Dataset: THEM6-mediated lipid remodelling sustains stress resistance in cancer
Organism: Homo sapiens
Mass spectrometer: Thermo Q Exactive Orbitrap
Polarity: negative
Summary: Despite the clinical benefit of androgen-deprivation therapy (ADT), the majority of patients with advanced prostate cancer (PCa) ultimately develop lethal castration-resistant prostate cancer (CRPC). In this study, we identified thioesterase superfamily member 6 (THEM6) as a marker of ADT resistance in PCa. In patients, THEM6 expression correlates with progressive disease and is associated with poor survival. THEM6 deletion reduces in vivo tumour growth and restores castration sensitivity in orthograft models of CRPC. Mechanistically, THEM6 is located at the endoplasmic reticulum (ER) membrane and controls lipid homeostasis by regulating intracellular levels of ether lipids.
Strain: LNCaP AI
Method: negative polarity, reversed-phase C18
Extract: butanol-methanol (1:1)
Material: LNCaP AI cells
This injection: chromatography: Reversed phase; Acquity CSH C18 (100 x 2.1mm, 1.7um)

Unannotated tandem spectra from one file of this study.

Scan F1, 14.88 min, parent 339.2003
339.2002 999
96.9697 42
78.9588 38
218.9332 28
200.9231 25
242.0767 19
228.8387 19

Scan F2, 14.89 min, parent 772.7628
442.8076 999
478.8277 939
460.8177 880
96.9696 721
424.7989 460
176.9361 380
194.9472 292
576.8084 264
522.7728 116
216.9290 115
318.8757 97
78.9586 94
558.7966 93
353.0293 82
504.7617 81
198.9176 76
84.9820 72
77.9312 64

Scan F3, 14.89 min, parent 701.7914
96.9697 999
194.9463 714
176.9366 608
216.9292 166
78.9585 135
354.1637 99
341.8215 98
228.9282 87
197.7975 86
87.1033 77
84.1139 76

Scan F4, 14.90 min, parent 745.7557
96.9697 999
198.9183 384
194.9464 191
78.9585 167
539.7548 119
545.4561 101
174.8449 98
475.1610 98
484.2236 90
509.4391 86
166.8558 86
65.9405 73

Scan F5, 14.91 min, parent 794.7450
96.9696 999
562.7662 803
544.7556 762
526.7445 751
464.7895 699
78.9589 366
580.7777 359
216.9282 332
176.9359 301
198.9188 207
442.8089 205
162.9753 201
518.5229 180
194.9459 170
98.0102 149
117.1234 140

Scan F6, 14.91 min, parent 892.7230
544.7570 999
96.9697 920
598.7888 883
194.9466 347
562.7695 313
176.9360 289
580.7764 251
198.9180 198
464.7879 189
162.1300 173
652.3018 165
636.5963 155
465.1661 144

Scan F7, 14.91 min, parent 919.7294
96.9699 999
194.9474 966
176.9362 608
741.6019 270
216.9287 135
713.4127 131
211.7726 126
149.0505 123
136.8939 122
94.8887 118

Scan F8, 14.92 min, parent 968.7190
576.8073 999
194.9465 819
96.9697 722
176.9368 306
478.8264 214
624.4384 209
204.0864 197
442.8053 187
328.3299 173
722.0445 171

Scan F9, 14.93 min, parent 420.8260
80.9649 999
347.5561 246
142.3221 222
116.5511 222
137.7318 219
272.4942 217
51.4186 208
89.2280 206
52.6689 202

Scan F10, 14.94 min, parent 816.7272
96.9697 999
566.7360 485
548.7305 484
584.7542 432
216.9285 383
682.7078 358
602.7604 300
744.0331 294
176.9665 271
472.7692 258
67.9469 225

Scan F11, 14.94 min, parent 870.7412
194.9466 999
478.8268 996
576.8052 989
442.8045 675
460.8198 662
96.9696 630
176.9357 396
366.8481 198
110.0091 181
78.9590 179
81.0137 167
75.0365 145

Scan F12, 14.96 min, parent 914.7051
96.9696 999
566.7361 479
584.7511 438
602.7632 421
620.7697 407
631.6169 247
749.4730 232
570.3248 225
99.0729 204
78.1069 174
